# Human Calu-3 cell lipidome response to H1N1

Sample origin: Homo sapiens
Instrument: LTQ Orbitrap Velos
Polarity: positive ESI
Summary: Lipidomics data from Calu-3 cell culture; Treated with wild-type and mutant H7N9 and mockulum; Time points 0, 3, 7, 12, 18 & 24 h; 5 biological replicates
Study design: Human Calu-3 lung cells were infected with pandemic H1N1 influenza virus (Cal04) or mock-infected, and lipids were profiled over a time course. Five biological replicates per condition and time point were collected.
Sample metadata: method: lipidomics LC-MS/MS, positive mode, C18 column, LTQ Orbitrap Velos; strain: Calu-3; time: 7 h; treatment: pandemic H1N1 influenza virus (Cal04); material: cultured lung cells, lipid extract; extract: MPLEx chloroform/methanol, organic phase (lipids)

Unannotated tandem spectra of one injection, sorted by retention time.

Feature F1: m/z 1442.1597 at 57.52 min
(719.7916, 3)
(720.6703, 75)
(721.6672, 100)
(722.6390, 33)
(723.5908, 3)
(734.6817, 11)
(735.6968, 17)
(736.7070, 5)
(903.7235, 5)
(904.7410, 9)
(905.7323, 4)
(1382.1857, 3)
(1383.2493, 3)

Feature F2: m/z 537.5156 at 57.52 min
(95.0844, 2)
(281.2915, 22)
(282.2752, 100)
(299.3016, 28)
(537.5168, 2)

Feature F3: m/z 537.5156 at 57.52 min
(99.1261, 39)
(113.1374, 10)
(117.1272, 5)
(123.1595, 30)
(125.1131, 19)
(137.1084, 15)
(151.1546, 48)
(155.1310, 61)
(157.1533, 14)
(169.1990, 50)
(179.0687, 12)
(257.2748, 35)
(263.3253, 100)
(295.1784, 9)
(517.0449, 24)
(519.5605, 10)

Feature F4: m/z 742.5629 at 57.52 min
(146.9798, 30)
(184.0708, 30)
(537.5166, 42)
(559.4984, 13)
(682.4743, 4)
(683.4890, 100)
(742.5617, 24)

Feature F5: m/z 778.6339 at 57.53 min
(127.0015, 2)
(146.9798, 4)
(184.0705, 100)
(185.0743, 37)
(186.0749, 37)
(187.0783, 8)
(683.4855, 6)

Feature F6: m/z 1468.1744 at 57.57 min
(720.6624, 69)
(721.6393, 93)
(722.6448, 57)
(723.6964, 14)
(734.7064, 9)
(735.6842, 13)
(736.6678, 9)
(744.6769, 4)
(745.6624, 12)
(746.7043, 67)
(747.6708, 100)
(748.6722, 50)
(760.6909, 11)
(761.6930, 15)
(762.7186, 8)
(904.7086, 6)
(905.7704, 5)
(929.7424, 6)
(930.7538, 8)
(931.8138, 5)
(1408.2592, 4)
(1409.3149, 12)

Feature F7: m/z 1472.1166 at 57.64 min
(721.5990, 17)
(722.6581, 100)
(723.6727, 89)
(724.7310, 57)
(732.5988, 17)
(735.6761, 11)
(736.6312, 28)
(747.6011, 34)
(748.6838, 58)
(749.8696, 36)
(750.7173, 45)
(751.7980, 27)
(761.7098, 14)
(763.8276, 11)
(984.5452, 23)
(1100.0072, 17)
(1111.3424, 90)
(1112.0410, 42)
(1112.7247, 97)
(1202.9469, 15)
(1217.0303, 19)
(1412.2299, 18)

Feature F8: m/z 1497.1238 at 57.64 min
(720.7400, 32)
(721.6525, 100)
(722.6046, 62)
(723.6302, 31)
(734.6853, 15)
(735.7389, 15)
(747.7210, 13)
(749.7896, 17)
(774.6891, 23)
(775.7195, 47)
(776.6145, 69)
(777.6910, 30)
(789.7355, 12)
(790.9282, 13)
(959.7174, 18)
(960.9686, 14)
(1124.1962, 20)
(1125.3146, 47)
(1126.3870, 20)
(1137.3206, 64)
(1138.3480, 27)
(1438.2745, 19)

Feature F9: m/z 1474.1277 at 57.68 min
(569.6805, 4)
(634.4265, 14)
(726.7911, 3)
(732.7819, 4)
(743.1788, 3)
(744.5861, 4)
(752.6316, 10)
(754.7243, 6)
(755.6836, 4)
(758.6570, 7)
(770.8325, 6)
(782.7102, 6)
(1112.8511, 35)
(1113.5385, 100)
(1114.3239, 11)
(1115.0270, 5)
(1244.9835, 4)

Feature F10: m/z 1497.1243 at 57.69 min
(720.5713, 70)
(721.7051, 100)
(722.6263, 57)
(734.7051, 11)
(746.7406, 22)
(747.6833, 45)
(748.6323, 70)
(749.6638, 54)
(750.6972, 21)
(761.7480, 11)
(762.7474, 16)
(763.7596, 11)
(774.7522, 34)
(775.6294, 78)
(776.7260, 52)
(789.7484, 11)
(790.7295, 11)
(958.8134, 13)
(959.7722, 11)
(1124.6466, 13)
(1137.1830, 16)
(1437.2319, 19)

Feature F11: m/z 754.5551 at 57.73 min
(91.0530, 7)
(93.0687, 14)
(94.0720, 4)
(95.0844, 15)
(105.0685, 8)
(107.0841, 10)
(109.0997, 8)
(119.0839, 9)
(121.0995, 12)
(122.1027, 5)
(133.0991, 7)
(135.1149, 7)
(164.0059, 4)
(184.0704, 12)
(266.2803, 18)
(267.2839, 16)
(364.2570, 16)
(365.2597, 21)
(366.2625, 12)
(389.2996, 57)
(390.3030, 100)
(391.3059, 78)

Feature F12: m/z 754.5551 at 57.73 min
(298.1015, 14)
(364.3193, 56)
(389.3465, 4)
(390.3758, 20)
(427.3477, 19)
(464.4296, 39)
(484.2542, 10)
(512.4362, 13)
(513.5526, 15)
(538.4423, 10)
(613.5332, 7)
(657.7266, 15)
(694.7422, 12)
(695.7896, 16)
(711.5411, 8)
(724.1384, 59)
(735.6180, 100)

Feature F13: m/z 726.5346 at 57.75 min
(364.4166, 100)
(377.2931, 39)
(426.4064, 54)
(601.5928, 35)
(670.4441, 56)
(710.5869, 67)

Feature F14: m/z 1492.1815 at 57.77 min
(720.6037, 5)
(721.6486, 4)
(744.6670, 9)
(745.8011, 12)
(746.6433, 100)
(747.6215, 13)
(748.6584, 3)
(760.6593, 13)
(770.5864, 3)
(771.6414, 3)
(929.7509, 8)
(1433.2098, 2)

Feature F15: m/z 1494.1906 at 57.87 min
(746.7114, 92)
(747.6636, 100)
(748.6306, 21)
(760.7081, 14)
(761.6801, 16)
(762.6827, 4)
(929.7208, 7)
(930.7456, 10)
(1434.2019, 5)
(1435.2961, 2)

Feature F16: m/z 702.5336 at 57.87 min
(95.0844, 4)
(97.1000, 2)
(109.0998, 3)
(121.0996, 3)
(135.1150, 3)
(247.2386, 2)
(265.2489, 4)
(266.2805, 8)
(313.2695, 18)
(339.2846, 100)
(364.2564, 16)
(390.2718, 3)

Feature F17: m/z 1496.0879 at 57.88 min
(720.6417, 3)
(721.6880, 3)
(746.6484, 37)
(747.6556, 89)
(748.6378, 100)
(749.6434, 46)
(750.5925, 6)
(760.6968, 7)
(761.6897, 15)
(762.7048, 16)
(763.6956, 6)
(833.8314, 2)
(930.7084, 6)
(931.7197, 9)
(932.7621, 6)
(1436.3132, 6)
(1437.2964, 3)

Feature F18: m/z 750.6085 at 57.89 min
(124.9980, 3)
(184.0706, 100)
(185.0742, 43)
(186.0749, 42)
(187.0785, 9)

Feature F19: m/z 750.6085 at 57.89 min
(184.0066, 100)
(184.9758, 43)
(186.0259, 57)
(187.0690, 9)
(188.0932, 2)
(364.2946, 20)
(387.3187, 5)
(390.3600, 10)
(392.3023, 2)
(508.4394, 2)
(566.6565, 5)
(653.4669, 2)
(707.8325, 5)
(732.5111, 7)

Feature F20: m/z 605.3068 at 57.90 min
(121.0995, 3)
(147.1147, 4)
(159.0781, 10)
(193.0384, 8)
(197.1295, 3)
(213.1605, 11)
(215.1398, 28)
(223.0485, 25)
(225.0641, 3)
(241.0590, 9)
(243.1708, 11)
(271.2017, 56)
(279.1105, 100)
(297.1208, 14)
(335.1725, 42)
(343.0815, 9)
(361.0916, 6)
(417.1528, 4)
(437.1219, 3)
(493.1830, 7)
(549.2451, 3)
(605.3062, 49)

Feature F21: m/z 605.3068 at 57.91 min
(159.0899, 3)
(161.1698, 3)
(205.1781, 5)
(215.1343, 3)
(223.0297, 23)
(225.1185, 4)
(241.0633, 26)
(265.2540, 7)
(271.2082, 9)
(279.0412, 100)
(297.1743, 33)
(323.2569, 3)
(335.2086, 62)
(343.1135, 15)
(353.2140, 20)
(361.1710, 4)
(399.1786, 18)
(417.2062, 3)
(429.3484, 6)
(437.2139, 19)
(493.1827, 68)
(549.3685, 79)

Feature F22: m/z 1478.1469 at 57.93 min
(718.7355, 7)
(719.6699, 5)
(720.6489, 21)
(721.7299, 11)
(732.6479, 67)
(733.6989, 33)
(746.6910, 100)
(747.6399, 53)
(748.8275, 2)
(758.7692, 12)
(759.7042, 12)
(760.6764, 16)
(772.7203, 8)
(915.7444, 5)
(916.6726, 4)
(929.8541, 2)
(930.8776, 7)
(942.8003, 6)
(1105.3518, 4)
(1119.9932, 3)
(1419.4326, 7)
(1420.3665, 11)

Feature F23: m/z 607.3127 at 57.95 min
(223.0488, 6)
(224.0518, 5)
(241.0597, 4)
(242.0628, 4)
(279.1106, 31)
(280.1140, 40)
(281.1165, 22)
(297.1216, 5)
(298.1242, 7)
(299.1269, 4)
(335.1740, 3)
(336.1756, 5)
(337.1782, 4)
(343.0809, 2)
(344.0844, 4)
(345.0882, 3)
(362.0946, 3)
(400.1495, 2)
(494.1903, 3)
(495.1880, 5)
(551.2501, 5)
(607.3129, 100)

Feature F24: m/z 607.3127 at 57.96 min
(216.2240, 7)
(223.0423, 8)
(224.0378, 8)
(241.0869, 12)
(242.1024, 10)
(243.1940, 8)
(271.2124, 16)
(272.2231, 28)
(273.2063, 19)
(279.0817, 38)
(280.1206, 43)
(281.1089, 25)
(297.1105, 11)
(298.2069, 15)
(299.1688, 10)
(335.1807, 36)
(336.2087, 58)
(337.2084, 56)
(494.2810, 17)
(495.2479, 41)
(550.3273, 28)
(551.3101, 100)

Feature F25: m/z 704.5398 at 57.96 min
(184.0706, 46)
(185.0744, 3)
(266.2809, 3)
(267.2840, 3)
(313.2693, 4)
(314.2728, 6)
(315.2759, 3)
(339.2846, 52)
(340.2881, 100)
(341.2913, 59)
(364.2569, 10)
(365.2596, 16)
(366.2631, 9)
(686.5340, 2)

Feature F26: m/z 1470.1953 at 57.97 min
(124.9982, 4)
(184.0707, 100)
(185.0742, 22)
(186.0750, 10)
(198.0863, 2)

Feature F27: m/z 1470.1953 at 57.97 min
(720.6517, 14)
(721.7083, 100)
(722.6574, 92)
(723.7027, 53)
(735.7449, 14)
(736.5728, 11)
(737.6840, 18)
(746.6727, 43)
(747.6573, 96)
(748.7077, 84)
(749.6989, 31)
(761.6697, 13)
(762.7487, 11)
(763.7778, 9)
(768.5629, 9)
(834.0167, 7)
(905.7424, 6)
(930.6844, 11)
(931.7886, 8)
(932.6884, 7)
(1410.2155, 13)
(1411.2756, 8)

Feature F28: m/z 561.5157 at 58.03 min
(91.0530, 14)
(93.0687, 53)
(95.0843, 100)
(97.0635, 42)
(97.0999, 38)
(107.0840, 43)
(109.0998, 62)
(111.0790, 8)
(111.1153, 12)
(121.0995, 64)
(123.1154, 24)
(125.0937, 4)
(135.1148, 46)
(137.1303, 5)
(139.1096, 4)
(149.1303, 16)
(163.1459, 7)
(215.0056, 4)
(263.7923, 4)
(279.2642, 77)
(480.3562, 4)
(488.1984, 4)

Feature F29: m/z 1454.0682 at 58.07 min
(706.6154, 48)
(707.4890, 21)
(720.6940, 61)
(721.7073, 64)
(722.6602, 6)
(732.8834, 34)
(734.7202, 12)
(735.8051, 9)
(746.7209, 55)
(747.7385, 100)
(748.8995, 4)
(761.6573, 14)
(806.8071, 10)
(821.0099, 11)
(890.8301, 3)
(903.7483, 6)
(929.9310, 8)
(930.6887, 12)
(1270.0780, 5)
(1394.4060, 20)
(1395.3461, 13)
(1436.8387, 11)

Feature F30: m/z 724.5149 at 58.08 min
(95.0846, 2)
(120.9646, 25)
(121.0996, 4)
(135.1154, 4)
(145.9958, 8)
(164.0062, 62)
(184.0708, 79)
(185.0745, 31)
(186.0752, 30)
(187.0785, 5)
(261.2550, 2)
(265.2498, 3)
(279.2650, 16)
(361.2673, 2)
(386.2387, 8)
(417.2334, 3)
(441.2313, 14)
(561.5157, 22)
(583.4984, 17)
(601.5050, 3)
(681.4736, 100)
(724.5152, 29)

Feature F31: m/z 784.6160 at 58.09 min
(184.1156, 12)
(198.0668, 12)
(485.3053, 3)
(487.3799, 16)
(488.2942, 100)
(489.2916, 5)
(490.4083, 5)
(519.3159, 7)
(520.1764, 13)
(521.6333, 3)
(544.3639, 10)
(601.7786, 2)
(631.1087, 2)
(638.7190, 4)
(660.7657, 67)
(725.6442, 69)

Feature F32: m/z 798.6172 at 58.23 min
(184.0318, 100)
(185.0122, 25)
(186.1095, 12)
(414.3073, 3)
(505.4931, 4)
(591.7592, 7)
(613.5870, 6)
(657.6598, 24)
(675.7128, 4)
(739.6694, 8)
(755.5563, 72)

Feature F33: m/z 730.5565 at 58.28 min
(184.0706, 74)
(266.2527, 2)
(293.2991, 3)
(339.2846, 70)
(340.2881, 100)
(341.2914, 64)
(390.2722, 12)
(391.2753, 17)
(392.2767, 12)

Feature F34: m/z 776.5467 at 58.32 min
(91.0534, 4)
(94.9618, 3)
(148.9232, 3)
(164.0063, 3)
(165.7988, 3)
(184.0707, 100)
(185.0743, 27)
(186.0753, 20)
(187.0778, 4)
(294.3129, 6)
(341.7312, 3)
(345.0800, 3)
(354.0865, 3)
(385.2681, 17)
(392.2861, 6)
(451.9317, 3)
(459.3690, 3)
(540.3981, 3)
(649.1536, 3)
(692.0986, 3)
(733.5061, 6)
(746.5943, 4)

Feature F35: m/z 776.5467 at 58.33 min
(184.0406, 6)
(185.0555, 3)
(294.3580, 2)
(385.3013, 37)
(392.3060, 100)
(392.9554, 4)
(591.5975, 8)
(733.5940, 2)
(758.6311, 21)

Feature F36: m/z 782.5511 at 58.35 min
(184.0884, 21)
(460.2157, 4)
(464.5020, 5)
(599.6212, 13)
(641.7174, 22)
(723.4771, 100)
(764.8091, 10)
(774.4381, 15)

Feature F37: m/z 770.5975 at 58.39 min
(184.0862, 68)
(504.5512, 10)
(506.5698, 3)
(528.3923, 4)
(710.5757, 11)
(711.6368, 100)
(712.6770, 7)

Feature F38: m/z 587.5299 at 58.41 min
(91.0532, 28)
(93.0689, 42)
(95.0480, 9)
(95.0844, 100)
(97.0636, 23)
(97.1001, 33)
(105.0686, 21)
(107.0842, 39)
(109.0999, 59)
(111.1153, 13)
(119.0841, 31)
(121.0997, 55)
(123.0793, 9)
(123.1153, 24)
(133.0990, 26)
(135.1150, 47)
(137.1306, 9)
(147.1143, 10)
(149.1304, 16)
(161.1302, 12)
(305.2794, 17)
(587.5350, 29)

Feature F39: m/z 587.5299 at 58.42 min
(139.0908, 29)
(165.1178, 31)
(221.0793, 45)
(245.2660, 20)
(528.6699, 97)
(542.4200, 73)
(551.5195, 96)
(560.6978, 23)
(569.6511, 100)
(584.3665, 32)

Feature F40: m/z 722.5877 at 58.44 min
(184.0580, 100)
(185.0316, 23)
(186.1437, 6)

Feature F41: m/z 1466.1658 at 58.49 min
(718.6621, 2)
(719.6712, 5)
(720.6668, 84)
(721.5779, 2)
(734.7552, 14)
(745.7993, 3)
(746.6894, 100)
(747.7223, 7)
(760.6621, 16)
(805.7303, 2)
(903.7178, 8)
(929.7231, 8)
(1407.2360, 6)

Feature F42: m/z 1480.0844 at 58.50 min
(720.7593, 30)
(721.7073, 14)
(722.7949, 5)
(729.6396, 4)
(734.0479, 9)
(734.6779, 81)
(735.7450, 19)
(746.6882, 100)
(747.7156, 37)
(748.7457, 19)
(749.7836, 5)
(752.7289, 4)
(760.0750, 10)
(760.8020, 44)
(761.7888, 15)
(762.7256, 7)
(917.9056, 8)
(929.9038, 5)
(930.7977, 5)
(944.7523, 4)
(1421.2465, 8)
(1422.1333, 5)

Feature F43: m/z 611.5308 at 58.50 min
(163.1282, 4)
(173.0717, 4)
(185.1867, 5)
(187.1533, 4)
(203.1581, 10)
(233.1581, 4)
(257.1862, 8)
(269.2708, 22)
(271.2243, 5)
(283.2022, 12)
(285.2025, 15)
(305.2329, 16)
(307.2650, 100)
(325.3191, 6)
(381.3185, 4)
(401.3016, 4)
(423.5168, 4)
(479.4555, 4)
(519.5830, 16)
(537.5906, 10)
(575.4147, 4)
(593.6384, 26)

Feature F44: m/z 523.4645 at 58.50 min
(95.0845, 100)
(97.1001, 20)
(109.1000, 63)
(111.1157, 13)
(123.1154, 29)
(137.1308, 13)
(151.1461, 4)
(184.0705, 2)
(193.1917, 2)
(211.2028, 11)
(239.2335, 5)
(523.4652, 22)

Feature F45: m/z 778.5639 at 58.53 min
(91.0531, 13)
(93.0687, 14)
(95.0843, 12)
(105.0683, 12)
(107.0838, 8)
(119.0839, 15)
(121.0993, 11)
(131.0840, 10)
(133.0993, 15)
(145.0989, 7)
(147.1145, 7)
(184.0705, 21)
(203.1765, 7)
(292.2976, 8)
(294.3120, 16)
(361.2685, 31)
(387.2842, 100)
(389.2994, 69)
(390.2736, 12)
(392.2872, 22)
(415.3155, 10)
(418.2998, 11)

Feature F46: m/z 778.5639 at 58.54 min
(361.2924, 13)
(364.2955, 14)
(386.3397, 3)
(387.2951, 30)
(387.9290, 2)
(389.3005, 18)
(390.2970, 50)
(392.3010, 88)
(393.3206, 8)
(394.4305, 3)
(415.3595, 8)
(418.3149, 60)
(464.4859, 4)
(490.5483, 3)
(637.6154, 100)
(735.6985, 2)
(760.6644, 49)

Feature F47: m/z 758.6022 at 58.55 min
(184.0616, 52)
(292.3145, 8)
(294.2778, 100)
(337.3524, 3)
(362.2202, 3)
(448.3675, 5)
(478.4249, 4)
(502.6805, 4)
(548.3127, 2)
(562.6992, 3)
(596.6292, 3)
(604.7451, 9)
(613.6430, 4)
(617.7540, 6)
(634.7983, 14)
(635.7415, 66)
(637.3369, 2)
(700.9373, 2)
(715.5259, 5)

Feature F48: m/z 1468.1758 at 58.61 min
(720.6057, 100)
(721.6368, 78)
(722.6602, 10)
(734.7878, 32)
(735.8275, 35)
(746.6479, 74)
(747.7494, 87)
(748.7096, 30)
(761.0920, 15)
(761.7417, 11)
(774.4020, 2)
(870.8036, 2)
(871.5778, 4)
(903.8833, 5)
(904.8038, 2)
(930.7535, 6)
(931.8170, 6)
(1115.6818, 2)
(1408.1868, 3)
(1409.0576, 12)
(1451.3687, 3)

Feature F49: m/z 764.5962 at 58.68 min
(184.0651, 100)
(185.0350, 27)
(264.2375, 25)
(416.3319, 14)
(499.3474, 25)
(508.3370, 25)
(524.1165, 54)
(547.4250, 14)
(584.6929, 75)
(586.7661, 56)
(587.8734, 8)
(640.6375, 26)
(652.6478, 10)
(666.3435, 19)
(705.4387, 30)
(706.5120, 32)
(748.6046, 30)

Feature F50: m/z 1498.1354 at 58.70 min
(723.4094, 8)
(734.7021, 58)
(735.7858, 100)
(747.6230, 6)
(748.6130, 75)
(749.7338, 66)
(750.7397, 29)
(751.8433, 11)
(752.6670, 9)
(762.8367, 35)
(763.6682, 25)
(768.5271, 11)
(775.7506, 26)
(776.8521, 8)
(933.9873, 10)
(945.8679, 18)
(958.7509, 5)
(1436.9880, 11)
(1437.9440, 16)

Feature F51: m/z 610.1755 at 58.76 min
(147.0637, 2)
(149.0428, 24)
(167.0532, 4)
(221.0812, 38)
(225.0395, 4)
(239.0916, 15)
(266.9955, 10)
(281.0473, 21)
(285.0059, 43)
(299.0576, 22)
(326.9611, 2)
(344.9719, 7)
(355.0652, 100)
(400.9791, 17)
(415.0312, 9)
(418.9890, 8)

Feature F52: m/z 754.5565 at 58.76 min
(91.0531, 16)
(93.0687, 19)
(95.0843, 22)
(105.0684, 17)
(107.0842, 16)
(119.0838, 26)
(120.0872, 12)
(121.0994, 18)
(129.0528, 21)
(131.0836, 11)
(133.0992, 18)
(203.1764, 23)
(204.1794, 17)
(294.3109, 19)
(295.3146, 27)
(361.2689, 58)
(362.2719, 100)
(363.2747, 60)
(365.3002, 21)
(392.2865, 26)
(393.2899, 48)
(394.2929, 24)

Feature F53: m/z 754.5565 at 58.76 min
(361.3700, 25)
(362.3395, 25)
(363.3590, 10)
(365.3845, 3)
(390.3241, 8)
(392.2905, 93)
(393.3139, 100)
(394.3331, 37)
(485.3950, 4)
(613.5322, 36)
(656.6361, 3)
(695.4226, 19)
(710.7429, 3)
(711.6416, 4)
(735.6604, 52)
(736.7406, 28)

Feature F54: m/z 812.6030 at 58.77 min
(184.0118, 100)
(185.0074, 3)
(529.3420, 4)
(547.3523, 3)
(548.6783, 3)
(605.6710, 5)
(627.5975, 16)
(628.9252, 7)
(629.6088, 7)
(689.7106, 5)
(714.6544, 8)
(729.1888, 6)
(752.5262, 20)
(753.6056, 58)
(755.5389, 3)
(794.8170, 6)

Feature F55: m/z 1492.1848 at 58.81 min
(720.6705, 12)
(734.6337, 2)
(744.7229, 2)
(745.6303, 3)
(746.6269, 100)
(747.6091, 5)
(760.6295, 18)
(772.6930, 14)
(786.6628, 3)
(929.6517, 7)
(1433.3160, 4)

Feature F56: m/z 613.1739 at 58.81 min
(149.0427, 44)
(221.0811, 45)
(222.0820, 30)
(223.0775, 28)
(239.0914, 19)
(281.0473, 15)
(282.0475, 18)
(283.0446, 18)
(285.0057, 33)
(286.0062, 36)
(287.0030, 37)
(288.0033, 21)
(299.0575, 20)
(300.0582, 21)
(301.0546, 19)
(355.0651, 40)
(356.0658, 81)
(357.0630, 87)
(358.0635, 100)
(402.9766, 17)
(403.9769, 19)
(418.0287, 14)

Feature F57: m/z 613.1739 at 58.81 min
(221.0838, 5)
(222.0616, 4)
(223.0831, 3)
(269.0291, 2)
(281.1005, 4)
(282.0246, 4)
(283.0529, 5)
(284.0557, 4)
(355.1200, 35)
(356.0978, 78)
(357.0897, 94)
(358.0726, 100)
(371.1673, 2)
(372.1270, 4)
(373.0874, 5)
(374.0938, 6)
(580.1814, 14)
(596.0984, 9)

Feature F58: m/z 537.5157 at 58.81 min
(95.0843, 100)
(97.1000, 40)
(99.1148, 7)
(109.0997, 58)
(111.1159, 11)
(118.0357, 7)
(123.1153, 28)
(137.1303, 11)
(149.0426, 11)
(211.1834, 6)
(239.2334, 20)
(257.2436, 18)
(274.9424, 6)
(281.0476, 10)
(281.2926, 9)
(282.0470, 12)
(282.2747, 91)
(297.2752, 19)
(300.0574, 12)
(359.8745, 6)
(487.5344, 7)
(537.5180, 13)

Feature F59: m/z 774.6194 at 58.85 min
(183.9964, 100)
(184.9894, 33)
(186.0286, 10)
(414.3448, 4)
(481.2428, 4)
(633.6586, 7)
(651.6444, 2)
(731.5521, 49)

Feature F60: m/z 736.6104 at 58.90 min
(146.9796, 3)
(184.0708, 100)
(185.0743, 25)
(186.0751, 10)
(294.3117, 3)
(295.3150, 3)
(590.5507, 2)
